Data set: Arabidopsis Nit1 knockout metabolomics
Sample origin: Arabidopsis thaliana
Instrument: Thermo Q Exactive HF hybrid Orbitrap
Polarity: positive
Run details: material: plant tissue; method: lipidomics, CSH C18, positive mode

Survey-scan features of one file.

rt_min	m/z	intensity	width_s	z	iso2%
5.16	132.1384	4.4e5	3	-	-
5.16	196.6499	3.9e5	3	-	-
5.16	196.1487	3.4e6	3	-	-
5.16	196.3936	2.4e6	3	-	-
5.16	196.3994	1.6e6	3	-	-
5.17	840.5871	1.3e6	4	1	11
5.17	895.5229	8.9e5	3	1	-
5.17	184.0735	6.5e5	4	-	-
5.18	619.5303	2.3e6	4	1	-
5.18	142.0042	3.7e5	5	-	-
5.20	335.2582	5.4e5	4	-	-
5.20	764.5222	1.9e6	3	1	-
5.20	556.5308	1.6e6	3	1	-
5.20	392.7786	6.2e5	3	-	-
5.20	981.5925	3.7e5	3	-	-
5.21	445.3681	2.6e6	3	1	-
5.21	814.5603	1.9e6	3	1	-
5.21	801.5496	9.4e5	2	1	-
5.21	756.5544	9.1e5	3	1	-
5.21	580.4943	7.9e5	2	1	-
5.21	643.5308	7.8e5	3	-	-
5.21	341.3055	5.8e5	4	-	-
5.21	209.0811	5.5e5	3	-	-
5.21	601.5192	5.5e5	4	-	-
5.21	478.3899	5.4e5	3	1	-
5.21	185.6314	4.9e5	3	-	-
5.21	904.5674	4.7e5	4	-	-
5.21	798.6029	4.7e5	3	-	-
5.21	905.5064	4.5e5	2	-	-
5.21	585.4308	3.4e5	2	-	-
5.21	165.0914	3.3e5	2	-	-
5.21	769.4884	2.9e5	2	-	-
5.21	185.6365	2.9e5	3	-	-
5.21	583.4515	2.8e5	3	-	-
5.21	644.5624	8.8e5	3	1	-
5.21	191.0706	5.2e5	3	-	-
5.21	991.6354	4.2e5	3	1	-
5.21	194.1212	3.6e5	5	-	-
5.22	778.5959	3.9e5	4	-	-
5.22	932.5094	3.6e5	2	-	-
5.22	517.4860	3.0e5	3	-	-
5.23	226.8766	3.2e6	5	2	-
5.23	227.1272	2.4e6	5	2	-
5.23	226.8838	1.9e6	5	2	-
5.23	749.5346	1.9e6	3	1	7
5.23	227.1344	1.5e6	5	2	-
5.23	995.6324	1.1e6	5	1	-
5.23	986.6796	9.2e5	4	1	-
5.23	836.6367	7.1e5	3	1	-
5.23	629.2256	6.9e5	5	1	-
5.23	279.1528	5.2e5	4	-	-
5.23	771.5180	5.0e5	3	-	-
5.23	875.0420	4.1e5	2	-	-
5.23	848.5100	4.1e5	2	-	-
5.24	213.2326	3.3e5	3	-	-
5.24	214.9528	3.3e5	3	-	-
5.24	214.1014	1.1e6	10	-	-
5.26	1008.6470	4.8e5	5	1	63
5.27	994.6284	1.4e6	5	-	-
5.27	247.1669	4.7e5	16	-	-
5.28	771.5163	1.3e6	2	1	-
5.28	965.6150	6.1e5	3	-	-
5.28	792.5631	5.6e5	5	-	-
5.28	826.5957	4.9e5	7	1	-
5.28	934.6476	3.2e5	3	-	-
5.28	193.1432	2.9e5	4	-	-
5.29	948.6620	1.9e6	3	1	16
5.30	214.1056	5.0e5	5	-	-
5.30	921.5023	3.3e6	4	1	41
5.30	775.5953	4.5e5	3	-	-
5.30	952.5203	3.6e5	3	-	-
5.30	575.5045	3.4e5	3	-	-
5.31	580.4942	3.4e6	3	1	4
5.31	392.7784	2.7e6	4	2	-
5.31	975.5104	2.3e6	3	1	35
5.31	758.5701	1.9e6	5	-	-
5.31	704.5229	1.3e6	3	1	-
5.31	888.5045	9.7e5	3	-	-
5.31	812.6172	9.7e5	3	1	-
5.31	714.5071	8.3e5	5	-	-
5.31	690.5088	7.5e5	5	1	-
5.31	814.5589	7.0e5	5	-	-
5.31	601.5187	6.9e5	3	1	-
5.31	800.6552	6.1e5	6	1	-
5.31	794.5705	5.3e5	2	1	-
5.31	887.4955	4.4e5	3	-	-
5.31	740.5231	4.3e5	2	-	-
5.31	780.5538	3.6e5	4	-	-
5.31	747.6085	3.2e5	3	-	-
5.31	712.4936	2.9e5	5	-	-
5.32	887.5676	1.2e6	4	1	-
5.32	185.6313	1.1e6	3	-	-
5.32	585.4501	8.9e5	3	1	-
5.32	746.5775	7.8e5	4	1	-
5.32	185.6367	6.7e5	3	-	-
5.32	185.8821	5.4e5	3	-	-
5.32	770.4912	4.2e5	4	-	-
5.32	743.6208	3.0e5	2	-	-
5.33	756.5541	1.6e6	4	1	-
5.33	888.6305	7.7e5	3	1	-
